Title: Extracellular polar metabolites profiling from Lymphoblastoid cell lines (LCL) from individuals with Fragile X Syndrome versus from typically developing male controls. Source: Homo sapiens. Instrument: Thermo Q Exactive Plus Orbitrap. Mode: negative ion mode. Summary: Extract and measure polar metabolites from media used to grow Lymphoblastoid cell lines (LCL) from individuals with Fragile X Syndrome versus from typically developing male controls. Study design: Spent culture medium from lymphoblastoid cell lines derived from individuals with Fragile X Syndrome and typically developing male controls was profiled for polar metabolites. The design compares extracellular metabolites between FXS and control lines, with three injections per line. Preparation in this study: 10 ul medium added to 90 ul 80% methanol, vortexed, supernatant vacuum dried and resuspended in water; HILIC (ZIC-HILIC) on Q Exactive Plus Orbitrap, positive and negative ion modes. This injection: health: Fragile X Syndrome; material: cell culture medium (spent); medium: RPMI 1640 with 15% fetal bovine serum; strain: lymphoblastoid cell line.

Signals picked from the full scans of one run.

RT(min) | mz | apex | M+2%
2.49 | 263.577 | 4.9e4 | -
2.49 | 261.134 | 4.8e4 | -
2.49 | 175.025 | 4.0e4 | -
2.50 | 509.146 | 7.5e4 | -
2.50 | 275.104 | 5.0e4 | -
2.50 | 513.155 | 4.3e4 | -
2.52 | 203.001 | 1.9e5 | -
2.52 | 136.998 | 1.2e5 | -
2.52 | 176.071 | 6.2e4 | -
2.52 | 163.014 | 4.8e4 | -
2.52 | 112.014 | 4.2e4 | -
2.52 | 357.062 | 5.2e4 | -
2.54 | 195.905 | 7.0e4 | -
2.54 | 162.892 | 5.9e4 | -
2.54 | 257.969 | 5.9e4 | -
2.54 | 158.126 | 5.0e4 | -
2.56 | 117.020 | 1.7e5 | -
2.56 | 134.006 | 8.2e4 | -
2.56 | 134.912 | 6.4e4 | -
2.56 | 162.055 | 4.7e4 | -
2.56 | 108.933 | 4.6e4 | -
2.56 | 265.084 | 4.4e4 | -
2.59 | 96.968 | 5.3e4 | -
2.59 | 146.024 | 5.2e4 | -
2.59 | 423.124 | 4.9e4 | -
2.59 | 201.041 | 4.8e4 | -
2.59 | 265.121 | 4.5e4 | -
2.61 | 102.055 | 5.6e4 | -
2.61 | 180.041 | 5.6e4 | -
2.61 | 156.894 | 4.2e4 | -
2.61 | 188.939 | 4.1e4 | -
2.64 | 193.069 | 2.7e5 | -
2.64 | 180.033 | 8.4e4 | -
2.64 | 291.992 | 7.0e4 | -
2.64 | 143.915 | 5.1e4 | -
2.64 | 91.012 | 4.4e4 | -
2.64 | 112.003 | 4.2e4 | -
2.66 | 117.019 | 2.3e5 | -
2.66 | 187.081 | 1.0e5 | -
2.66 | 180.077 | 8.6e4 | -
2.66 | 123.030 | 7.7e4 | -
2.66 | 100.998 | 7.2e4 | -
2.66 | 168.040 | 6.6e4 | -
2.66 | 126.030 | 6.5e4 | -
2.66 | 121.059 | 6.5e4 | -
2.66 | 92.928 | 6.1e4 | -
2.66 | 148.070 | 5.3e4 | -
2.66 | 151.070 | 5.1e4 | -
2.66 | 84.044 | 4.4e4 | -
2.66 | 194.056 | 4.2e4 | -
2.69 | 140.034 | 6.4e4 | -
2.71 | 125.023 | 2.1e5 | -
2.71 | 131.070 | 8.3e4 | -
2.71 | 82.953 | 4.8e4 | -
2.73 | 371.060 | 1.7e5 | -
2.73 | 277.044 | 7.1e4 | -
2.73 | 167.045 | 4.4e4 | -
2.76 | 165.055 | 2.3e5 | -
2.76 | 228.931 | 9.6e4 | -
2.76 | 241.120 | 7.6e4 | -
2.76 | 220.083 | 6.2e4 | -
2.76 | 117.033 | 5.1e4 | -
2.76 | 107.049 | 4.5e4 | -
2.76 | 112.014 | 4.2e4 | -
2.78 | 113.023 | 4.8e4 | -
2.78 | 158.126 | 4.7e4 | -
2.78 | 164.115 | 4.1e4 | -
2.81 | 146.024 | 5.0e4 | -
2.83 | 141.029 | 7.3e4 | -
2.83 | 160.070 | 6.9e4 | -
2.83 | 84.019 | 6.7e4 | -
2.83 | 73.016 | 6.6e4 | -
2.83 | 107.060 | 6.1e4 | -
2.83 | 99.055 | 4.9e4 | -
2.83 | 72.008 | 4.5e4 | -
2.86 | 243.100 | 2.1e5 | -
2.86 | 230.104 | 1.9e5 | -
2.86 | 143.035 | 1.8e5 | -
2.86 | 241.084 | 1.8e5 | -
2.86 | 224.094 | 1.7e5 | -
2.86 | 242.104 | 1.7e5 | -
2.86 | 226.073 | 1.7e5 | -
2.86 | 229.084 | 1.6e5 | -
2.86 | 162.959 | 1.6e5 | -
2.86 | 227.105 | 1.5e5 | -
2.86 | 187.073 | 1.4e5 | -
2.86 | 115.029 | 1.4e5 | -
2.86 | 131.043 | 1.4e5 | -
2.86 | 255.100 | 1.4e5 | -
2.86 | 251.105 | 1.2e5 | -
2.86 | 253.084 | 1.2e5 | -
2.86 | 232.084 | 1.2e5 | -
2.86 | 240.089 | 1.2e5 | -
2.86 | 215.093 | 1.1e5 | -
2.86 | 222.078 | 1.0e5 | -
2.86 | 146.046 | 1.0e5 | -
2.86 | 181.051 | 9.8e4 | -
2.86 | 190.061 | 9.5e4 | -
2.86 | 219.088 | 9.2e4 | -
2.86 | 149.082 | 9.1e4 | -
2.86 | 119.043 | 8.6e4 | -
2.86 | 197.057 | 8.6e4 | -
2.86 | 215.068 | 8.4e4 | -
2.86 | 215.057 | 8.4e4 | -
2.86 | 195.067 | 8.4e4 | -
2.86 | 155.045 | 8.2e4 | -
2.86 | 125.071 | 8.1e4 | -
2.86 | 199.098 | 8.0e4 | -
2.86 | 231.100 | 7.9e4 | -
2.86 | 96.044 | 7.7e4 | -
2.86 | 231.088 | 7.6e4 | -
2.86 | 208.062 | 7.5e4 | -
2.86 | 189.089 | 7.5e4 | -
2.86 | 126.018 | 7.3e4 | -
2.86 | 124.014 | 7.3e4 | -
2.86 | 153.066 | 7.2e4 | -
2.86 | 271.095 | 7.2e4 | -
2.86 | 215.104 | 7.1e4 | -
2.86 | 141.020 | 7.1e4 | -
2.86 | 235.074 | 7.1e4 | -
2.86 | 180.041 | 7.1e4 | -
2.86 | 164.065 | 7.0e4 | -
2.86 | 258.100 | 7.0e4 | -
2.86 | 149.071 | 6.5e4 | -
2.86 | 188.082 | 6.5e4 | -
2.86 | 239.068 | 6.5e4 | -
2.86 | 163.050 | 6.4e4 | -
2.86 | 131.060 | 6.4e4 | -
2.86 | 145.059 | 6.3e4 | -
2.86 | 137.054 | 6.3e4 | -
2.86 | 188.046 | 6.2e4 | -
2.86 | 227.093 | 6.2e4 | -
2.86 | 192.077 | 6.1e4 | -
2.86 | 112.003 | 6.0e4 | -
2.86 | 273.111 | 6.0e4 | -
2.86 | 294.111 | 6.0e4 | -
2.86 | 256.084 | 5.8e4 | -
2.86 | 224.057 | 5.7e4 | -
2.86 | 72.992 | 5.7e4 | -
2.86 | 250.085 | 5.5e4 | -
2.86 | 229.073 | 5.4e4 | -
2.86 | 280.132 | 5.4e4 | -
2.86 | 259.095 | 5.3e4 | -
2.86 | 245.116 | 5.2e4 | -
2.86 | 221.068 | 5.1e4 | -
2.86 | 305.127 | 5.1e4 | -
2.86 | 163.069 | 5.0e4 | -
2.86 | 120.032 | 5.0e4 | -
2.86 | 244.120 | 5.0e4 | -
2.86 | 163.025 | 4.8e4 | -
2.86 | 276.100 | 4.6e4 | -
2.86 | 309.122 | 4.4e4 | -
2.86 | 160.014 | 4.4e4 | -
2.86 | 283.095 | 4.2e4 | -
2.86 | 310.142 | 4.2e4 | -
2.86 | 228.100 | 4.2e4 | -
2.86 | 242.116 | 4.2e4 | -
2.86 | 270.100 | 4.1e4 | -
2.86 | 298.106 | 4.1e4 | -
2.86 | 308.127 | 4.1e4 | -
2.86 | 143.915 | 4.0e4 | -
2.88 | 135.944 | 5.5e4 | -
2.88 | 179.988 | 4.2e4 | -
2.90 | 117.020 | 2.9e5 | -
2.90 | 115.014 | 1.0e5 | -
2.90 | 136.998 | 1.0e5 | -
2.90 | 122.966 | 7.4e4 | -
2.90 | 138.019 | 7.3e4 | -
2.90 | 151.070 | 7.2e4 | -
2.90 | 217.084 | 7.2e4 | -
2.90 | 176.065 | 6.9e4 | -
2.90 | 152.082 | 6.5e4 | -
2.90 | 226.084 | 6.2e4 | -
2.90 | 176.093 | 6.0e4 | -
2.90 | 170.071 | 5.5e4 | -
2.90 | 234.099 | 5.0e4 | -
2.90 | 109.028 | 4.9e4 | -
2.90 | 124.039 | 4.2e4 | -
2.90 | 84.044 | 4.0e4 | -
2.93 | 158.081 | 2.0e5 | -
2.93 | 149.054 | 9.8e4 | -
2.93 | 134.054 | 8.0e4 | -
2.93 | 207.088 | 8.0e4 | -
2.93 | 178.072 | 7.3e4 | -
2.93 | 175.098 | 6.3e4 | -
2.93 | 214.092 | 5.0e4 | -
2.93 | 171.030 | 4.9e4 | -
2.93 | 110.071 | 4.4e4 | -
2.95 | 115.039 | 3.0e5 | -
2.98 | 213.185 | 7.1e4 | -
2.98 | 219.175 | 5.2e4 | -
3.00 | 115.919 | 5.5e4 | -
3.03 | 107.037 | 1.4e5 | -
3.03 | 143.914 | 6.6e4 | -
3.05 | 117.020 | 1.5e5 | -
3.05 | 220.064 | 6.2e4 | -
3.05 | 170.071 | 5.0e4 | -
3.05 | 195.067 | 4.9e4 | -
3.05 | 158.126 | 4.6e4 | -
3.07 | 110.999 | 7.5e4 | -
3.07 | 113.023 | 4.6e4 | -
3.07 | 119.048 | 4.5e4 | -
3.07 | 124.058 | 4.4e4 | -
3.07 | 131.060 | 4.3e4 | -
3.07 | 121.003 | 4.2e4 | -
3.08 | 277.976 | 8.1e4 | -
3.08 | 263.029 | 5.1e4 | -
3.10 | 179.057 | 5.4e4 | -
3.10 | 134.912 | 4.8e4 | -
3.10 | 71.012 | 4.3e4 | -
3.12 | 116.070 | 5.6e4 | -
3.12 | 156.066 | 5.5e4 | -
3.12 | 162.892 | 4.6e4 | -
3.12 | 163.070 | 4.3e4 | -
3.12 | 154.025 | 4.2e4 | -
3.15 | 135.044 | 5.8e4 | -
3.15 | 190.054 | 5.7e4 | -
3.17 | 134.060 | 2.4e5 | -
3.17 | 198.513 | 8.8e4 | -
3.19 | 121.028 | 4.0e5 | -
3.19 | 144.045 | 5.5e4 | -
3.20 | 353.072 | 5.9e4 | -
3.22 | 135.011 | 2.3e5 | -
3.22 | 729.088 | 1.2e5 | -
3.22 | 415.023 | 7.6e4 | -
3.24 | 352.041 | 3.4e5 | -
3.24 | 76.003 | 2.8e5 | -
3.24 | 94.003 | 2.5e5 | -
3.24 | 375.031 | 2.5e5 | 4
3.24 | 135.066 | 2.2e5 | -
3.24 | 193.072 | 1.6e5 | -
3.24 | 104.024 | 1.5e5 | -
3.24 | 226.073 | 1.3e5 | -
3.24 | 79.029 | 1.3e5 | -
3.24 | 188.034 | 1.3e5 | -
3.24 | 232.084 | 1.2e5 | -
3.24 | 146.046 | 9.5e4 | -
3.24 | 119.035 | 9.4e4 | -
3.24 | 188.082 | 8.7e4 | -
3.24 | 134.054 | 8.4e4 | -
3.24 | 242.013 | 7.4e4 | -
3.24 | 227.068 | 7.3e4 | -
3.24 | 192.077 | 7.2e4 | -
3.24 | 131.060 | 7.0e4 | -
3.24 | 76.987 | 6.9e4 | -
3.24 | 215.068 | 6.9e4 | -
3.24 | 141.029 | 6.5e4 | -
3.24 | 124.058 | 6.3e4 | -
3.24 | 126.030 | 6.2e4 | -
3.24 | 148.070 | 5.8e4 | -
3.24 | 242.068 | 5.7e4 | -
3.24 | 124.039 | 5.5e4 | -
3.24 | 234.099 | 5.5e4 | -
3.24 | 149.071 | 5.4e4 | -
3.24 | 192.088 | 5.4e4 | -
3.24 | 190.081 | 5.3e4 | -
3.24 | 259.095 | 5.2e4 | -
3.24 | 263.105 | 5.2e4 | -
3.24 | 245.079 | 4.9e4 | -
3.24 | 271.131 | 4.9e4 | -
3.24 | 135.944 | 4.8e4 | -
3.24 | 155.082 | 4.8e4 | -
3.24 | 231.088 | 4.5e4 | -
3.24 | 256.095 | 4.5e4 | -
3.24 | 367.028 | 4.3e4 | -
3.24 | 245.115 | 4.3e4 | -
3.24 | 201.041 | 4.2e4 | -
3.27 | 398.034 | 1.5e5 | -
3.27 | 438.027 | 1.2e5 | -
3.27 | 149.054 | 9.8e4 | -
3.27 | 100.998 | 7.9e4 | -
3.27 | 194.056 | 4.8e4 | -
3.32 | 174.022 | 9.3e4 | -
3.34 | 110.999 | 6.1e4 | -
3.34 | 257.078 | 5.4e4 | -
3.34 | 192.048 | 4.6e4 | -
3.34 | 113.023 | 4.4e4 | -
3.36 | 143.915 | 4.0e4 | -
3.39 | 117.054 | 3.0e5 | -
3.39 | 204.981 | 2.1e5 | -
3.39 | 117.020 | 1.7e5 | -
3.39 | 134.912 | 6.0e4 | -
3.39 | 162.892 | 4.6e4 | -
3.41 | 181.051 | 5.4e4 | -
3.41 | 122.054 | 4.8e4 | -
3.41 | 207.088 | 4.7e4 | -
3.44 | 176.038 | 9.4e4 | -
3.44 | 328.151 | 8.7e4 | -
3.44 | 136.998 | 8.3e4 | -
3.44 | 214.109 | 5.0e4 | -
3.44 | 82.960 | 4.2e4 | -
3.46 | 189.067 | 7.6e4 | -
3.46 | 178.073 | 5.4e4 | -
3.46 | 102.055 | 4.9e4 | -
3.46 | 112.014 | 4.7e4 | -
3.46 | 121.003 | 4.4e4 | -
3.46 | 217.084 | 4.3e4 | -
3.46 | 185.117 | 4.2e4 | -
3.49 | 117.020 | 1.6e5 | -
3.49 | 139.075 | 9.9e4 | -
3.49 | 168.040 | 4.9e4 | -
3.49 | 124.014 | 4.5e4 | -
3.49 | 215.068 | 4.5e4 | -
3.49 | 72.992 | 4.2e4 | -
3.51 | 144.065 | 1.0e5 | -
3.51 | 112.003 | 4.2e4 | -
3.54 | 233.012 | 4.7e4 | -
3.56 | 83.032 | 4.4e4 | -
3.61 | 161.913 | 8.3e4 | -
3.61 | 149.071 | 5.8e4 | -
3.61 | 195.067 | 5.5e4 | -
3.63 | 117.020 | 1.4e5 | -
3.63 | 267.091 | 9.9e4 | -
3.63 | 203.001 | 8.5e4 | -
3.63 | 131.060 | 5.0e4 | -
3.63 | 164.115 | 4.0e4 | -
3.63 | 189.089 | 4.0e4 | -
3.68 | 87.044 | 3.0e5 | -
3.68 | 227.997 | 8.0e4 | -
3.70 | 133.991 | 6.5e4 | -
3.70 | 178.046 | 5.7e4 | -
3.70 | 255.992 | 4.6e4 | -
3.73 | 194.045 | 2.0e5 | -
3.73 | 193.061 | 5.7e4 | -
3.75 | 153.066 | 5.7e4 | -
3.75 | 96.968 | 4.1e4 | -
3.75 | 188.939 | 4.1e4 | -
3.78 | 96.976 | 6.1e4 | -
3.78 | 178.073 | 4.5e4 | -
3.78 | 219.088 | 4.4e4 | -
3.80 | 150.055 | 4.1e5 | -
3.80 | 177.022 | 3.4e5 | -
3.80 | 117.020 | 1.4e5 | -
3.80 | 109.076 | 5.4e4 | -
3.80 | 220.083 | 4.7e4 | -
3.80 | 124.059 | 4.4e4 | -
3.80 | 108.933 | 4.1e4 | -
3.82 | 213.051 | 7.9e4 | -
3.85 | 345.126 | 1.4e5 | -
3.85 | 212.002 | 9.5e4 | -
3.85 | 198.041 | 4.2e4 | -
3.85 | 162.055 | 4.2e4 | -
3.87 | 138.055 | 1.1e5 | -
3.87 | 267.992 | 9.2e4 | -
3.87 | 281.089 | 7.9e4 | -
3.87 | 106.044 | 6.3e4 | -
3.87 | 109.003 | 4.9e4 | -
3.87 | 152.082 | 4.7e4 | -
3.87 | 124.039 | 4.5e4 | -
3.87 | 139.061 | 4.2e4 | -
3.90 | 166.050 | 2.1e5 | -
3.90 | 97.003 | 7.7e4 | -
3.90 | 100.998 | 6.3e4 | -
3.90 | 84.019 | 5.9e4 | -
3.90 | 158.126 | 5.3e4 | -
3.90 | 194.056 | 4.9e4 | -
3.90 | 155.082 | 4.4e4 | -
3.90 | 180.041 | 4.3e4 | -
3.90 | 162.892 | 4.2e4 | -
3.92 | 255.089 | 1.5e5 | -
3.95 | 107.037 | 1.6e5 | -
3.95 | 107.049 | 8.1e4 | -
3.95 | 257.079 | 5.7e4 | -
3.95 | 108.933 | 4.7e4 | -
3.95 | 352.106 | 4.6e4 | -
3.97 | 242.013 | 1.7e5 | -
3.97 | 136.039 | 6.5e4 | -
3.97 | 195.067 | 5.3e4 | -
3.97 | 199.081 | 4.7e4 | -
3.99 | 179.034 | 2.0e5 | -
3.99 | 179.057 | 1.1e5 | -
3.99 | 84.044 | 4.7e4 | -
3.99 | 126.055 | 4.6e4 | -
3.99 | 152.034 | 4.2e4 | -
4.02 | 186.040 | 9.9e4 | -
4.02 | 192.088 | 5.3e4 | -
4.02 | 72.992 | 4.4e4 | -
4.04 | 211.061 | 1.0e5 | -
4.04 | 112.022 | 4.0e4 | -
4.09 | 164.065 | 5.7e4 | -
4.09 | 109.076 | 4.7e4 | -
4.11 | 117.020 | 3.0e5 | -
4.11 | 227.105 | 1.7e5 | -
4.11 | 188.093 | 1.6e5 | -
4.11 | 151.061 | 1.4e5 | -
4.11 | 117.045 | 1.3e5 | -
4.11 | 118.003 | 1.2e5 | -
4.11 | 172.051 | 1.2e5 | -
4.11 | 170.046 | 1.1e5 | -
4.11 | 219.088 | 1.1e5 | -
4.11 | 149.035 | 1.0e5 | -
4.11 | 217.073 | 9.6e4 | -
4.11 | 226.109 | 9.1e4 | -
4.11 | 135.038 | 9.0e4 | -
4.11 | 197.057 | 8.2e4 | -
4.11 | 186.066 | 7.9e4 | -
4.11 | 176.093 | 7.5e4 | -
4.11 | 188.082 | 7.5e4 | -
4.11 | 160.070 | 7.4e4 | -
4.11 | 170.071 | 7.3e4 | -
